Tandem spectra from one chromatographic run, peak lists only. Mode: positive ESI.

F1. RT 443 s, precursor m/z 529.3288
> 70 %: 511.3191
30–70 %: 512.3202
≤ 10 %: 137.9917,175.8633,242.1436,244.1662,260.1542,270.1771,272.1614,272.1960,301.0894,327.1037,365.1973,385.1785,385.2343,386.1829,413.2107,424.8162,426.7986,509.2986,510.2939,512.4122,513.3270,514.3179,526.4073,527.3127,527.3477,529.3245

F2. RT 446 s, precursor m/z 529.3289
> 70 %: 511.3170
10–30 %: 242.1458,243.1492,244.1603,258.1397,270.1747,286.1720,288.1891,413.2151,512.3231,513.3193,527.3386
≤ 10 %: 115.0771,137.1301,243.0178,256.1624,258.1727,260.1550,272.1567,280.1240,313.0930,320.6985,392.8130,396.4806,434.8119,491.8126,513.2361,527.3182

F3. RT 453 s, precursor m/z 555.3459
> 70 %: 537.3333
30–70 %: 538.3370
10–30 %: 301.0915,414.2099,536.3245,555.3514
≤ 10 %: 234.1332,242.1445,251.0882,260.1565,272.1969,288.9174,289.1927,294.1611,296.1924,298.1729,298.2107,313.0883,385.1781,413.2109,439.2258,440.2246,465.2323,512.4073,529.3416,530.3541,539.3384,553.3546

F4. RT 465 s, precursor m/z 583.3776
> 70 %: 583.3806
10–30 %: 564.3547,581.3527
≤ 10 %: 160.0681,175.0913,229.9339,251.1276,265.0586,287.0137,289.1812,293.7553,344.1771,361.8676,369.8608,380.8355,403.6816,409.2195,435.8535,455.2749,483.2529,487.5651,515.2885,526.3460,556.2800,565.3459,565.3727,570.6282,580.7599

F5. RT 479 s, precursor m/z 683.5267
> 70 %: 353.2577
10–30 %: 350.2456,354.2614
≤ 10 %: 110.1092,226.1014,236.2930,334.0314,349.2176,350.2852,350.7517,351.0786,351.2460,352.9744,355.2593,361.7616,369.2280,374.8774,412.3155,439.2278,450.2258,521.1476,535.7792,557.7681,567.1743,594.0651,597.7407,621.2711,627.0822

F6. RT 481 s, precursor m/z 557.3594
> 70 %: 539.3485
30–70 %: 260.1566,540.3521
10–30 %: 541.3597
≤ 10 %: 176.0718,179.8182,217.0742,242.1523,269.1741,270.1774,285.7918,288.1935,296.1907,300.2269,301.2375,308.8943,313.0859,328.1790,330.8726,387.4354,390.2083,408.1017,413.2159,417.2576,438.7943,538.3804,538.4437,555.3353

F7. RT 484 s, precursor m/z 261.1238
> 70 %: 175.0580
30–70 %: 188.0636
10–30 %: 105.0305,122.0195,130.0484,137.0261,146.0598,147.0605,183.9114,185.0786,190.9421,199.9160,207.0415,217.9207,218.9183,235.9350,236.9514
≤ 10 %: 159.0602,176.0586,191.0273,205.0857,206.0896,223.0967,245.1103,246.9967,247.1311,254.9468,256.9928

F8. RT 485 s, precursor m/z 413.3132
> 70 %: 413.3120
≤ 10 %: 130.9988,183.0601,202.1000,251.2033,278.8604,292.9036,295.1867,296.1910,300.8837,310.9006,313.1970,314.0016,314.1955,314.8305,316.8560,318.1957,326.1428,326.2433,327.2177,331.2089,334.8644,339.1879,348.9686,353.2360,359.2351,369.8800,372.1749

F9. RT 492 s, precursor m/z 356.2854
> 70 %: 356.2851
10–30 %: 159.0648,172.0731,185.0786,354.2675
≤ 10 %: 77.0347,101.0591,116.0522,119.0823,165.1663,185.8939,188.0944,195.0871,222.9001,240.9169,245.0592,257.0661,260.9041,265.0294,287.1979,290.0681,293.1692,295.7017,307.1907,313.9840,318.9271,326.2038,353.1164

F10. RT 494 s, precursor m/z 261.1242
> 70 %: 175.0577
10–30 %: 110.9753,146.0544,147.0636,148.0681,159.0639,165.0190,174.0454,176.0667,183.0292,188.0660,200.9196,236.9403,247.0248,259.1863
≤ 10 %: 130.0234,146.9579,178.0701,189.0773,194.9927,196.9306,200.1030,201.0342,212.9067,230.9726,234.9512,235.9384,245.0188

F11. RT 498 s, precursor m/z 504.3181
> 70 %: 504.3167
30–70 %: 236.1183,444.3022
10–30 %: 179.0668,304.1513,306.8526,332.1769,392.1934,395.1588,443.2864,445.2987,502.2922
≤ 10 %: 143.0205,161.0915,190.1249,195.1177,213.1883,234.1042,238.8867,239.0881,281.1303,292.0328,301.1512,333.1668,337.2199,343.2036,348.1071,433.1191

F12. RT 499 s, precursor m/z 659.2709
> 70 %: 659.2690
≤ 10 %: 239.1635,249.1364,252.1942,258.1803,290.9020,317.2031,335.0137,335.2061,339.1695,342.8315,347.2760,351.2426,365.0377,448.2402,483.8172,485.3190,504.7549,525.1648,534.7944,535.3741,557.1107,568.3640,583.2552,587.3985,592.6842,633.5020,652.4962

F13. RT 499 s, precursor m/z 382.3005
> 70 %: 382.3015
10–30 %: 313.2032
≤ 10 %: 115.0259,168.1216,184.0760,209.9624,211.0215,212.9589,223.9502,227.0475,243.1635,263.0191,270.1768,276.3418,295.1841,295.8830,303.7248,309.2265,309.2755,311.1778,316.2049,317.1074,323.1038,326.1104,343.1336,360.8505,372.9044,380.0673

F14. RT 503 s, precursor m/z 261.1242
> 70 %: 175.0577
10–30 %: 105.0692,144.0738,147.0619,158.0613,159.0631,162.0573,176.0640,177.0629,188.0629,190.0691,200.1030,223.1323,238.9390
≤ 10 %: 86.0459,89.9019,119.1083,128.8264,129.8285,146.0526,156.1540,157.8963,161.0183,171.0121,180.9535,235.9323,237.0886,261.1269

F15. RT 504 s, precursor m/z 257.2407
> 70 %: 175.0590
10–30 %: 56.0678,59.8977,95.0816,103.0726,104.0482,109.9318,110.0632,118.9824,122.8515,123.1383,134.9365,136.9562,146.0591,147.0648,159.0597,161.0056,162.0503,170.0874,172.0728,184.0663,186.0488,188.0627,189.0702,216.9219,226.1403,242.1535,245.2368

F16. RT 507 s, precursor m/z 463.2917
> 70 %: 463.2922
30–70 %: 351.1681
10–30 %: 295.1803,313.1956,331.2085,461.3136
≤ 10 %: 130.9991,173.1517,175.1124,205.0828,239.0405,239.2404,257.2408,275.2466,296.1893,321.1867,323.1610,332.1873,332.2126,333.1570,336.2417,343.8635,352.1733,360.6616,387.2632,405.3138,443.1533,443.1834

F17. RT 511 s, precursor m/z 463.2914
> 70 %: 463.2918
30–70 %: 351.1659
10–30 %: 105.0692,109.0992,111.0776,119.0128,183.0789,191.1000,205.1654,221.0323,222.1411,239.0467,242.1566,251.1363,261.7111,273.0583,289.1744,290.1561,306.1960,328.2259,331.2065,333.1595,353.2098,361.8070,393.1385,401.2993,444.1437,450.2005

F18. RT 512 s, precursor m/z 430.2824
> 70 %: 430.2805
30–70 %: 318.1585
10–30 %: 262.0990,319.1631,321.2006
≤ 10 %: 160.0807,181.0151,183.9060,205.0145,227.9866,250.0571,259.1784,269.1367,274.1934,295.1830,325.8698,330.3699,335.6839,339.2103,340.2107,343.2220,363.9326,369.1382,372.1788,374.2297,391.2542,396.2114,427.7607

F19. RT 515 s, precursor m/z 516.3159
> 70 %: 516.3157
30–70 %: 245.1510,248.1181,266.1335,378.2759,404.1941
10–30 %: 112.0248,130.9978,175.1037,188.9847,202.1182,220.1268,223.0443,230.1074,260.1592,261.1576,341.2353,341.3033,344.1750,397.2454,403.2462,405.2000,406.2153,456.2986,457.2923,458.3187,513.3458,514.3683

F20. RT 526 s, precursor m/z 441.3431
> 70 %: 441.3431
10–30 %: 323.2163,341.2299,359.2342
≤ 10 %: 91.0541,109.0618,175.0545,192.0155,194.0190,210.0950,235.1600,237.0090,238.8750,240.9015,269.2263,275.1197,284.8679,295.1718,297.2291,306.8491,327.2183,366.7498,394.8071,396.8055,399.2261,407.9650,436.7842,436.9838

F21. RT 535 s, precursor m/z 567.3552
> 70 %: 277.1713,327.1515
10–30 %: 278.1739,279.1819,286.1713,328.1552
≤ 10 %: 137.9473,164.9491,204.9262,224.1645,226.9449,260.9490,274.1869,285.0223,288.1858,289.1981,325.1306,326.1378,329.1587,330.1840,390.8530,452.2509,488.2900,504.3528,538.7852,565.3351,565.3862,567.3615

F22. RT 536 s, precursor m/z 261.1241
> 70 %: 175.0568
30–70 %: 188.0655
10–30 %: 51.0358,130.0611,146.0543,158.1113,161.0460,176.0645,214.9548,224.9395,253.9503,259.1816,261.1217
≤ 10 %: 101.9087,142.0564,147.0616,148.0705,160.0681,162.0471,164.9772,174.0480,189.0666,192.0734,200.9141,214.1216,216.0907,230.1179,233.0995

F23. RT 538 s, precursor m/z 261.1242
> 70 %: 175.0588
10–30 %: 146.0526,147.0635,176.0600,188.0666,261.1255
≤ 10 %: 94.1027,100.9892,109.0494,118.9130,123.1096,133.0460,135.1119,144.8125,149.0728,159.0732,159.0907,161.0385,175.1052,191.9356,203.0881,207.9211,214.1216,221.1165,232.1106,246.1066,247.1092,247.2875

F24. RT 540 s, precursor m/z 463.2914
> 70 %: 463.2941
10–30 %: 239.0486,351.1663,352.1741
≤ 10 %: 128.0555,133.9860,141.0496,157.0419,159.0481,176.9359,185.9211,196.9976,219.0981,226.1194,236.2104,255.1086,266.2678,270.9163,277.0959,286.0441,295.1512,349.0504,353.1862,407.2269,426.3468,434.4635,443.3015,461.2273

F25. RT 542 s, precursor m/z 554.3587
> 70 %: 551.3425,552.3455,554.3588
30–70 %: 241.0636
10–30 %: 190.2090,197.0758,208.0674,211.0942,212.0948,233.0722,258.1451,260.1562,270.1834,272.1617,274.1753,285.1701,300.0132,335.1776,360.0650,366.8946,376.8920,422.8384,444.8860,511.0125,524.8321,533.1903,552.4150,552.5286

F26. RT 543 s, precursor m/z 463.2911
> 70 %: 463.2922
30–70 %: 351.1676
10–30 %: 157.0418,352.1739
≤ 10 %: 58.0040,170.1393,180.0663,185.9482,206.2638,211.0273,231.0754,232.1439,277.0929,297.3388,299.1697,300.8752,324.1880,341.2166,344.8342,371.7491,381.0723,389.1678,393.7644,403.0944,404.2733,405.3378,430.3110,455.0161

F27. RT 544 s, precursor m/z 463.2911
> 70 %: 463.2919
30–70 %: 351.1657
10–30 %: 244.8849,293.2203,329.2308,352.1696,359.2414
≤ 10 %: 161.1344,180.1597,205.0971,227.8755,239.0405,258.1771,262.8353,269.0012,287.0074,293.2578,295.9377,312.2278,327.2177,341.8379,349.1961,352.8660,374.1153,398.8049,410.0407,453.3205,454.1297

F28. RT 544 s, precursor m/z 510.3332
> 70 %: 510.3329
≤ 10 %: 141.0246,144.0667,166.0827,232.1229,267.2554,285.2675,308.9013,313.2443,329.2537,333.9878,341.2196,345.2628,348.1999,367.7370,373.2847,376.8749,401.7417,406.6524,411.8633,417.2089,423.2843,426.1332,461.5649,465.1400,507.3109,508.2977,508.3586

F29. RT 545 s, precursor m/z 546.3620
> 70 %: 546.3597
30–70 %: 183.0597,544.3448
10–30 %: 112.1198,165.0487,244.1644,253.7348,270.1778,272.1921,359.2354,376.1740,377.1843,408.2785,415.2408,432.2293,433.2372,434.2394,437.1979,477.3159,489.2992,510.3338,510.8326
≤ 10 %: 173.0732,184.8865,208.0616,290.1900,317.2137,368.8173

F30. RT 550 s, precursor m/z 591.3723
> 70 %: 591.3712
10–30 %: 286.1958,479.2495,480.2532
≤ 10 %: 125.1038,217.0739,233.0692,244.1322,287.1721,320.8531,322.2855,322.8607,330.1928,331.1947,340.0162,342.8426,348.1665,367.1244,370.1325,378.9088,390.8512,391.8524,408.8293,441.9164,463.2373,567.3497,588.3389,589.4733

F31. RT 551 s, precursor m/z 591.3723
> 70 %: 591.3729
10–30 %: 479.2470
≤ 10 %: 175.0887,216.8633,226.9486,234.1454,275.0406,279.0996,283.1442,303.1012,307.1593,319.2113,322.8678,366.1596,375.2472,400.0372,400.8372,412.8245,423.8165,459.3029,461.2375,480.2493,497.8255,513.2001,527.2956,531.3776,568.7482,589.3322

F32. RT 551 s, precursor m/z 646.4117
> 70 %: 644.3940
30–70 %: 223.0913,646.4103
10–30 %: 283.1113,320.1376
≤ 10 %: 224.0949,234.1454,241.1008,257.2511,260.1281,260.1592,274.1380,278.1288,279.1428,281.1497,284.1404,362.1590,474.2822,477.2276,477.8419,532.2700,572.3590,584.3765,585.3780,586.3989,589.3658,591.3940,610.0975

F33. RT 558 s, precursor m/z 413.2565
> 70 %: 189.0091,301.1331
10–30 %: 170.9986,188.1271,188.9656,190.0170,211.0273,240.9077
≤ 10 %: 106.9616,123.1118,127.1320,132.9520,142.0825,187.1408,207.0444,242.0080,268.1699,300.8828,301.8731,302.1404,302.8830,303.1323,344.2140,353.1201,354.9390,369.3178,378.0149,411.4153

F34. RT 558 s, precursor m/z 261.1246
> 70 %: 175.0562
30–70 %: 188.0634,261.1269
10–30 %: 67.0138,108.9227,117.9606,133.0437,146.0532,147.0667,148.1006,159.0531,176.0533,177.1502,178.9976,189.0722,190.0773,202.0802,246.1089,247.1374,248.1171
≤ 10 %: 160.0631,167.8587,176.1140,177.0417,177.0629,246.9560,247.1061

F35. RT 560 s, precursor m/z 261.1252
> 70 %: 175.0576
30–70 %: 188.0631
10–30 %: 127.9294,144.1049,146.0598,146.0983,147.0627,157.0476,165.8905,174.9966,176.0610,178.0754,181.0820,189.0710,198.0851,202.0830,245.1153,247.1186,248.2549,249.1426,259.1912,261.1213
≤ 10 %: 66.9813,175.1282,187.9989,200.0974,233.1026,247.1593

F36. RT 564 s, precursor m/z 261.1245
> 70 %: 175.0576
30–70 %: 188.0653
10–30 %: 77.9645,97.9009,127.9767,133.0460,134.9201,146.0598,147.0614,159.0647,176.0619,177.0617,189.0705,198.1999,215.1065,217.0860,219.0804,230.0877,245.1092,246.1253,248.1233,259.1808,261.1206
≤ 10 %: 91.9388,158.0488,170.0537,172.9162,249.1426

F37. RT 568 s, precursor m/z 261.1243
> 70 %: 175.0572
10–30 %: 63.9669,88.1099,144.0380,154.8296,176.0617,186.0567,188.0661,189.0724,247.1113
≤ 10 %: 52.9765,59.9392,99.0734,119.9717,123.9341,146.0532,147.0615,164.0562,174.8124,178.2241,190.0800,229.0751,230.1179,233.1208,240.7688,246.1159,259.1737

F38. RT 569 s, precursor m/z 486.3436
> 70 %: 486.3442
30–70 %: 374.2204
10–30 %: 262.0976,375.2265
≤ 10 %: 117.9541,155.8385,158.9578,200.9451,215.0627,220.9243,236.9079,241.9832,242.1442,272.1585,280.8569,289.2030,299.7480,303.2085,318.2312,320.8837,322.1213,324.1235,324.8616,340.1116,391.2778,447.3394,448.8636,483.3754

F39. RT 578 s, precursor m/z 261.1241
> 70 %: 175.0576
10–30 %: 119.0649,131.0688,146.0574,147.0661,174.0538,176.0679,188.0651,189.0668,200.0945,205.9896,229.1413,233.0965,248.1257,251.9194,259.1880
≤ 10 %: 118.9651,162.0497,177.0655,190.1541,220.1681,230.0907,244.1229,246.1034,247.1342,249.1196,258.1803,259.1240

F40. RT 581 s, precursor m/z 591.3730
> 70 %: 591.3716
10–30 %: 479.2497,531.3549
≤ 10 %: 158.9567,166.0852,173.0728,178.1895,185.0758,193.0450,197.0367,203.2071,211.0497,213.0680,229.0654,243.1263,267.1069,278.2463,312.2348,387.0205,390.8530,430.8310,480.2510,481.2589,482.2741,532.3492,533.3643,589.2952,589.4034

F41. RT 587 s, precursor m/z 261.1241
> 70 %: 175.0583
30–70 %: 146.0539
10–30 %: 126.0667,128.9438,133.0506,134.0551,143.9211,147.0634,172.0698,173.0680,174.0454,176.0647,187.0537,188.0687,189.0777,190.7772,194.9205,223.2423,230.0907,246.1110,247.9385,248.1296,259.1112,261.1248
≤ 10 %: 214.1187

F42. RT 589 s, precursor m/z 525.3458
> 70 %: 285.1419,313.1729
10–30 %: 286.1447,312.1644,314.1772,525.3438
≤ 10 %: 60.0548,119.0844,147.1339,164.1785,235.1580,252.8706,254.0898,263.1892,285.0257,287.1385,287.1739,288.2011,307.1349,315.1655,316.1737,337.2162,389.4543,390.8433,401.7417,415.7313,515.3201,523.4283

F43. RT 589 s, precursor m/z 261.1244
> 70 %: 175.0577
30–70 %: 261.1270
10–30 %: 65.9693,105.0244,116.1186,127.0222,146.0598,147.0597,153.0576,159.0581,176.0594,177.0549,182.1032,188.0629,189.0740,247.1549,259.1883
≤ 10 %: 60.0255,130.0620,173.0837,174.0454,202.0802,234.1089,244.1851,245.1028,246.1159,247.1245,259.2200

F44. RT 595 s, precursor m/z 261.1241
> 70 %: 175.0586
30–70 %: 261.1259
10–30 %: 115.8701,130.0565,134.0574,147.0640,149.0340,158.0513,176.0322,176.0623,188.0643,234.1089,259.1789
≤ 10 %: 60.9397,129.0884,146.0540,173.0758,174.0480,177.0602,189.0695,206.0867,207.0959,233.1026,243.9023,244.1012,245.1102,248.1279,249.1144

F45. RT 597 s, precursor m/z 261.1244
> 70 %: 175.0584
30–70 %: 176.0599,188.0664,261.1238
10–30 %: 120.0697,130.0643,146.0529,147.0653,162.0497,172.0659,173.0680,174.0795,174.9492,177.0841,186.0486,189.0700,190.0718,202.0802,232.1015,244.0297,245.0966,245.1184,247.1467,248.1233
≤ 10 %: 175.1006

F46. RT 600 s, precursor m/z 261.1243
> 70 %: 175.0578
30–70 %: 176.0592,261.1242
10–30 %: 50.9208,107.1406,117.8569,124.9037,143.0728,145.0639,146.0540,147.0653,148.0715,159.0581,173.0706,177.0682,186.0458,186.0784,188.0700,190.0800,202.1028,208.0903,235.1203,248.1201,249.1077,249.1246,251.8500,256.8493,259.1848

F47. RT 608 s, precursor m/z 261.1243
> 70 %: 175.0590,261.1220
30–70 %: 116.0736,176.0666,188.0663
10–30 %: 94.9032,107.0665,108.9434,113.9851,128.1680,130.0711,133.0414,141.0601,141.9900,147.0670,154.0583,161.0486,172.0750,173.0706,185.9916,216.0556,223.9055,227.8425,231.0965,246.1201,247.1206,248.1237,249.1332

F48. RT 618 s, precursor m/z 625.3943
> 70 %: 335.2110
30–70 %: 226.9447,336.2137,385.1927
10–30 %: 87.1231,111.1510,163.1479,164.1453,165.1688,182.9820,207.0587,219.0569,265.9693,288.1505,314.1814,321.2116,334.8535,362.9202,374.9583,385.2237,386.1985,399.8741,480.5632,556.4807,557.4755,585.6306,622.5558,625.3900

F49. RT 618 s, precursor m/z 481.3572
> 70 %: 481.3531
30–70 %: 263.1888,313.1707
10–30 %: 81.0611,140.9561,145.0616,148.1321,166.2057,208.1334,213.8830,220.9214,226.9435,228.1188,240.9108,241.1551,264.1926,277.9312,312.1589,314.1742,315.1623,315.1906,343.1213,344.2250,346.8131,402.3240,451.3111,475.3667,479.3126

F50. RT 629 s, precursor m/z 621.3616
> 70 %: 313.1715,553.3735
30–70 %: 554.3785
10–30 %: 314.1738
≤ 10 %: 115.0707,140.1497,156.9853,227.0835,263.1909,272.3193,272.9301,279.0797,283.9286,308.8419,315.1710,315.2047,341.2240,342.2278,366.9032,403.2941,421.8247,529.0281,551.3698,555.3770,556.1548,595.3990,619.3483,619.3964

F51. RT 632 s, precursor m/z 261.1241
> 70 %: 175.0582
30–70 %: 176.0656,189.0755
10–30 %: 108.0981,120.8622,135.0587,146.0598,147.0619,148.0352,148.0667,150.9536,159.0631,172.0754,173.7883,174.0532,179.0535,188.0662,190.7827,202.1396,229.9490,232.1076,234.1089,244.0887,245.1340,245.1682,248.1233,258.2410,259.1752

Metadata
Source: Pseudomonas aeruginosa
MS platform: maXis
Study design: Crude extracts of Pseudomonas aeruginosa clinical isolates were profiled by LC-MS, with PAO1 reference strain runs and blanks included.
This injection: extract: crude extract; strain: clinical isolate; method: maXis
Data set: Pseudomonas aeruginosa clinic isolates crude extraction Dataset
